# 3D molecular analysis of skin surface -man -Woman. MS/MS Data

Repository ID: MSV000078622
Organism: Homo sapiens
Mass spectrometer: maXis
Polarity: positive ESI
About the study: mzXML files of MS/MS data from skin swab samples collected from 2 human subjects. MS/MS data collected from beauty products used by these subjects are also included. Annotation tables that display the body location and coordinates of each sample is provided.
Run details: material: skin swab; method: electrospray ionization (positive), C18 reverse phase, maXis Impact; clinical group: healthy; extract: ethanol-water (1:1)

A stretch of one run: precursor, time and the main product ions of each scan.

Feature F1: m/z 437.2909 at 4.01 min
strong (>30%): 417.246 435.268 437.285
medium (5-30%): 85.084 100.055 137.053 145.096 149.134 175.074 177.049 181.049 225.819 240.072 241.072 247.191 253.149 265.104 293.143 308.144 317.716 340.122 350.103 353.193 356.128 361.359 365.065 376.113 376.970 387.251 400.239 417.151 419.275 435.135 435.224

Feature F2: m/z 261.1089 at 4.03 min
strong (>30%): 221.033 225.150 241.097 261.112
medium (5-30%): 103.073 104.979 117.063 122.101 130.964 137.093 144.990 145.048 173.131 189.182 209.769 214.254 219.023 226.038 226.139 227.065 235.753 243.063 243.084 243.137 245.149 259.121 259.172

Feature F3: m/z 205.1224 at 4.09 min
strong (>30%): 98.985 119.085 143.011 154.066 161.107 163.988 178.115 187.031 192.092 193.108 203.042 203.218

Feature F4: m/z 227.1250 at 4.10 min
strong (>30%): 145.926 173.102 185.971 192.177 195.063 197.066 197.086 198.180 207.126 208.161 227.125
medium (5-30%): 111.114 123.139

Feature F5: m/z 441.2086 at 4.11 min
strong (>30%): 441.207
medium (5-30%): 123.035 133.082 157.904 159.044 165.977 172.062 173.076 193.139 209.153 213.042 223.097 233.920 245.143 261.105 275.845 278.097 279.150 293.958 297.143 303.090 309.120 312.931 358.313 363.143 367.030 378.878 394.103 405.275 406.072 425.305 432.139 438.275 439.224 439.275 439.334

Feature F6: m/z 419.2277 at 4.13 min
strong (>30%): 103.051 125.092 139.141 140.039 157.080 165.800 191.064 192.076 213.115 217.089 228.134 229.142 231.122 244.097 245.136 247.069 269.094 278.107 283.100 303.121 325.194 334.191 357.105 383.216 401.159 401.208 403.222 417.160 417.198 417.256
medium (5-30%): 235.102 350.155 355.107 380.149 381.220 402.144

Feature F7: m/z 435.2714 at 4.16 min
strong (>30%): 401.223 433.209 435.269
medium (5-30%): 113.050 146.109 149.100 191.070 193.111 216.137 222.963 223.041 235.087 237.105 245.121 251.120 251.177 289.166 302.047 307.167 318.983 332.226 347.171 348.222 357.078 358.188 360.180 364.206 365.285 373.243 385.198 386.144 389.172 403.206 405.274 407.674 415.238

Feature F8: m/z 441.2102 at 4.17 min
strong (>30%): 441.208
medium (5-30%): 133.070 159.079 160.112 167.102 168.032 175.077 179.070 183.108 199.072 203.045 217.098 261.106 287.332 323.145 387.208 405.214 415.125 434.176 434.711 439.234
weak (<5%): 121.063 172.109 207.048 312.027 370.101 381.298 390.033 398.060 401.155 403.486 405.251 426.255

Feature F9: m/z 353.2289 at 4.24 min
strong (>30%): 353.226
medium (5-30%): 96.033 144.084 195.105 197.075 239.089 249.144 251.096 259.169 272.934 273.049 297.222 301.180 308.984 323.156 337.163 337.203 338.103 351.212
weak (<5%): 147.980 341.202

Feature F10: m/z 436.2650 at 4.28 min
strong (>30%): 151.072 161.096 167.068 173.115 188.062 188.108 197.131 208.072 225.078 230.738 231.138 263.131 279.147 293.146 312.091 343.190 354.275 358.132 363.261 367.213 369.439 377.226 390.965 391.249 403.474 415.977 416.286 417.248 417.274 418.263 419.270 421.221 423.094 433.270 434.210 434.243

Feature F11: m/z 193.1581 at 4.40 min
strong (>30%): 95.088 119.049 135.112 144.957 146.976 151.094 155.106 161.063 163.006 168.980 173.131 193.156

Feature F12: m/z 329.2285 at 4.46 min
strong (>30%): 141.125 293.210 311.219 313.233 327.218
medium (5-30%): 108.089 118.907 125.092 155.101 158.124 158.154 171.095 173.097 173.134 183.141 197.089 209.110 211.127 212.131 227.071 241.186 270.945 271.031 271.181 272.014 277.218 288.909 292.200 293.248 294.219 309.211 310.213 312.196 313.280 322.155 327.171

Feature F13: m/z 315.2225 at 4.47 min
strong (>30%): 315.221
medium (5-30%): 157.941 162.004 176.092 189.021 215.001 217.104 238.739 243.072 272.261 298.156
weak (<5%): 276.328

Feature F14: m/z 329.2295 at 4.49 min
strong (>30%): 97.026 105.075 121.094 139.112 143.042 159.114 161.073 165.127 183.133 185.118 185.820 195.082 209.110 211.152 232.137 232.164 234.155 235.234 263.196 271.083 275.198 286.287 289.150 292.203 293.208 294.207 311.217 312.217 313.245 313.897
medium (5-30%): 233.978 291.197 292.343 296.262 299.921 327.182

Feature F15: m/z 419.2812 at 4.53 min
strong (>30%): 118.890 124.053 133.082 147.042 165.081 167.068 184.066 202.152 217.086 248.978 258.801 263.092 269.075 292.155 301.021 321.084 346.656 359.112 369.128 383.143 384.203 385.202 387.150 390.198 393.191 401.199 402.252 417.118 417.208 417.242
medium (5-30%): 357.726

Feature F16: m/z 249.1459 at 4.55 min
strong (>30%): 163.110 231.092 247.128
medium (5-30%): 104.953 106.063 108.076 120.001 155.138 170.068 187.144 188.154 189.089 205.123 211.126 221.158 224.133 228.098 232.943 235.292 247.160 247.194

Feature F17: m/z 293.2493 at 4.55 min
strong (>30%): 160.131 161.135 204.869
medium (5-30%): 124.042 142.115 157.155 162.100 181.084 184.098 200.146 211.097 223.032 236.169 240.137 259.211 263.196 270.281 282.191 291.075 291.150

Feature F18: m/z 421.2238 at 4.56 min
strong (>30%): 101.001 114.058 123.037 129.029 203.067 209.115 211.149 223.094 233.105 235.057 236.092 247.125 275.911 299.824 311.156 313.146 315.192 317.106 319.112 321.234 330.140 331.179 333.057 337.192 384.203 403.214 412.183 418.375 419.220 419.258 419.268
medium (5-30%): 265.136 320.678 339.117 404.218 419.129

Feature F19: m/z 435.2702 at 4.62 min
strong (>30%): 417.264 433.252 435.276
medium (5-30%): 99.895 118.060 121.037 121.063 174.046 193.089 209.083 219.064 233.123 239.132 251.076 265.207 268.745 273.299 277.178 282.832 323.141 344.141 349.199 359.202 364.282 375.137 377.132 378.107 378.173 390.092 394.332 415.283 417.000 417.130 426.222 433.360 433.683

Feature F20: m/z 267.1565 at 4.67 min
strong (>30%): 267.155
medium (5-30%): 125.086 133.103 145.034 148.915 159.114 183.087 193.128 200.123 205.177 208.092 220.956 223.130 224.163 225.105 228.149 231.135 234.076 237.146 249.025 249.103 250.169 260.195 265.104 265.138 265.169
weak (<5%): 237.029

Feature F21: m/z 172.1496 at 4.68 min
strong (>30%): 130.037 132.003 154.116 154.962 160.092 172.150
medium (5-30%): 128.099 128.982 139.005 159.818 161.839

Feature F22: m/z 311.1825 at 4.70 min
strong (>30%): 311.181
medium (5-30%): 105.065 105.874 124.088 133.100 165.083 179.073 188.799 188.892 219.017 229.076 232.871 237.103 237.185 241.094 242.108 251.859 263.057 291.234 309.165
weak (<5%): 173.118

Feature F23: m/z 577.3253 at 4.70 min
strong (>30%): 123.073 146.090 151.075 228.029 232.089 235.805 238.112 243.150 247.154 273.112 294.845 305.179 309.186 311.189 311.223 322.191 325.834 335.171 351.158 353.190 365.061 365.095 393.144 402.919 432.205 437.259 453.952 528.166 543.667 545.311 557.376 560.854 561.330 574.294 575.312 577.333

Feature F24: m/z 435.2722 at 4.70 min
strong (>30%): 171.108 181.078 192.106 195.099 205.990 209.087 209.118 223.026 227.065 243.230 245.137 255.069 262.189 265.059 293.194 299.952 316.094 319.186 320.193 329.288 335.191 337.160 362.033 364.069 365.149 375.168 387.130 397.201 399.129 399.215 405.227 417.248 417.289 432.296 433.256 433.754

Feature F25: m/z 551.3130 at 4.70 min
strong (>30%): 115.040 270.883 301.115 350.159 373.236 427.296 517.310 549.216 549.293 549.377
medium (5-30%): 109.099 115.955 167.073 189.092 193.118 203.099 213.094 217.160 261.150 297.232 323.127 334.177 339.103 339.271 341.140 353.014 357.662 371.201 403.242 407.120 417.102 475.322 490.333 509.087 547.297 549.245

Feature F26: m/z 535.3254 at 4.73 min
strong (>30%): 123.042 134.992 149.098 177.057 193.081 209.127 235.152 249.132 251.064 274.053 290.997 319.154 321.088 334.243 336.250 340.159 341.206 355.152 361.193 363.246 382.267 385.222 387.138 408.177 419.264 433.112 435.193 437.063 438.704 449.254 453.270 479.269 481.288 516.034 517.314 533.301

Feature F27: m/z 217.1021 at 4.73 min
strong (>30%): 217.102
medium (5-30%): 130.996 148.025 159.112 174.987 192.995 197.119 215.200

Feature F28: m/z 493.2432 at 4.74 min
strong (>30%): 491.284 493.247
medium (5-30%): 95.086 117.885 123.969 129.061 137.055 205.080 208.132 219.247 225.165 249.113 251.156 252.055 265.112 292.860 295.180 305.116 307.153 315.234 317.252 361.178 372.974 378.274 397.278 399.085 432.147 435.189 435.284 449.224 453.143 461.291 475.296 477.298 491.214 491.270

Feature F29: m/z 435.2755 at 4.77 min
strong (>30%): 109.097 127.061 132.979 137.165 155.103 202.920 203.138 222.079 223.091 231.144 232.173 237.142 243.060 245.077 291.193 295.824 296.916 303.235 306.177 320.008 335.182 337.203 343.076 357.158 365.168 375.191 375.295 380.308 390.269 397.163 415.279 417.110 419.267 432.246 433.222 433.262

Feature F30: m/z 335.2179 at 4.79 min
strong (>30%): 335.220
medium (5-30%): 76.017 153.050 178.195 179.065 183.004 232.110 232.219 234.152 249.107 252.175 258.177 259.070 282.953 300.228 303.073 305.009 330.680 333.127 333.207
weak (<5%): 140.179
